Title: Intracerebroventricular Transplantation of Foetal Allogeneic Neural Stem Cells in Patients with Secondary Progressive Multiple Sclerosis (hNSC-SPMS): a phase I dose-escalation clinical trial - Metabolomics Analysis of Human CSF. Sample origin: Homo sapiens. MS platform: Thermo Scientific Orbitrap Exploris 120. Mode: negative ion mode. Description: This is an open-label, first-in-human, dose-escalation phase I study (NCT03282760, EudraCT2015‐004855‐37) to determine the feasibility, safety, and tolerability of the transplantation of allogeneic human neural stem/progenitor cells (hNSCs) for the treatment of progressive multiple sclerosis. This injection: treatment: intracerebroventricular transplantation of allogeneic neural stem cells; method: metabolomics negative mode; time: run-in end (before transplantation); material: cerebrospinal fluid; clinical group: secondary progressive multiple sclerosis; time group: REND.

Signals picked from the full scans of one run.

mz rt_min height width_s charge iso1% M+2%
412.9457 0.74 2.3e5 6 - - -
818.8993 0.74 2.3e5 5 - - -
631.9106 0.74 2.2e5 2 - - -
832.8968 0.74 2.1e5 4 - - -
585.9656 0.74 2.0e5 4 - - -
162.9601 0.74 1.8e5 3 - - -
326.9662 0.74 1.7e5 4 - - -
822.9818 0.74 1.6e5 4 - - -
452.9381 0.74 1.6e5 2 - - -
861.9156 0.74 1.6e5 1 - - -
852.8924 0.74 1.6e5 5 - - -
518.9674 0.75 1.2e6 7 1 16 -
436.9642 0.75 1.1e6 7 - - -
584.9392 0.75 8.9e5 6 - - -
802.9535 0.75 8.7e5 6 - - -
577.9493 0.75 8.1e5 6 - - -
508.9644 0.75 8.0e5 7 - - -
426.9614 0.75 6.2e5 7 - - -
647.9715 0.75 6.2e5 6 - - -
826.9149 0.75 6.1e5 6 - - -
748.9453 0.75 6.1e5 6 - - -
548.9568 0.75 5.2e5 7 - - -
320.9971 0.75 5.0e5 9 - - -
908.9178 0.75 4.9e5 6 - - -
733.9400 0.75 4.8e5 6 - - -
926.9673 0.75 4.5e5 6 - - -
772.9063 0.75 4.4e5 6 - - -
774.9415 0.75 4.3e5 5 1 43 -
509.9438 0.75 4.2e5 4 - - -
606.9417 0.75 4.0e5 6 - - -
528.9324 0.75 3.8e5 6 - - -
654.9208 0.75 3.7e5 2 - - -
738.9129 0.75 3.5e5 6 - - -
690.9033 0.75 3.3e5 7 - - -
566.4706 0.75 3.3e5 6 - - -
497.9633 0.75 3.2e5 5 - - -
565.9401 0.75 3.2e5 5 - - -
551.9530 0.75 2.9e5 6 - - -
529.9401 0.75 2.9e5 6 - - -
483.9657 0.75 2.9e5 5 - - -
966.9590 0.75 2.9e5 6 - - -
346.9738 0.75 2.8e5 6 - - -
652.9144 0.75 2.8e5 2 - - -
679.9198 0.75 2.7e5 5 - - -
878.8698 0.75 2.7e5 4 - - -
428.9770 0.75 2.6e5 7 - - -
730.8959 0.75 2.6e5 5 - - -
757.9008 0.75 2.6e5 5 - - -
542.9287 0.75 2.5e5 5 - - -
763.9655 0.75 2.5e5 6 - - -
675.8981 0.75 2.4e5 5 - - -
842.8879 0.75 2.3e5 5 - - -
678.9224 0.75 2.3e5 6 - - -
559.4626 0.75 2.3e5 4 - - -
754.4378 0.75 2.3e5 2 - - -
543.9375 0.75 2.0e5 4 - - -
495.9464 0.75 2.0e5 4 - - -
306.9814 0.75 2.0e5 2 - - -
553.9598 0.75 1.8e5 2 - - -
922.8930 0.75 1.8e5 2 - - -
786.9221 0.75 1.1e6 6 - - -
556.9442 0.75 8.7e5 6 - - -
622.9161 0.75 8.3e5 6 - - -
651.9372 0.75 7.1e5 6 - - -
652.9443 0.75 6.7e5 6 - - -
692.9382 0.75 6.5e5 5 2 51 -
721.9587 0.75 4.9e5 7 1 43 -
664.9256 0.75 4.5e5 5 - - -
451.9833 0.75 4.2e5 7 - - -
683.9134 0.75 3.9e5 2 - - -
580.9054 0.75 3.8e5 6 - - -
767.9333 0.75 3.5e5 6 - - -
656.9100 0.75 3.2e5 6 - - -
611.4370 0.75 2.5e5 4 - - -
397.9751 0.75 2.3e5 8 - - -
637.9212 0.75 2.2e5 4 - - -
903.0060 0.75 2.1e5 2 - - -
761.9231 0.75 2.0e5 4 - - -
578.9286 0.75 2.0e5 3 - - -
578.4511 0.75 1.9e5 5 - - -
458.9098 0.75 1.7e5 2 - - -
633.4504 0.75 1.5e5 3 - - -
780.9216 0.75 1.3e5 1 - - -
638.9472 0.76 1.2e6 6 - - -
182.9887 0.76 8.0e5 10 - - -
411.9908 0.76 6.8e5 7 - - -
685.9306 0.76 4.8e5 6 - - -
705.9262 0.76 4.7e5 6 - - -
644.9287 0.76 4.7e5 6 - - -
329.9877 0.76 4.1e5 8 - - -
839.9038 0.76 3.4e5 4 - - -
576.9519 0.76 3.3e5 8 - - -
521.9243 0.76 3.2e5 4 - - -
619.4528 0.76 3.1e5 4 - - -
777.8973 0.76 2.9e5 4 - - -
660.9319 0.76 2.8e5 6 - - -
573.9556 0.76 2.8e5 6 - - -
613.9601 0.76 2.6e5 6 - - -
546.4745 0.76 2.3e5 6 - - -
768.8730 0.76 1.9e5 6 - - -
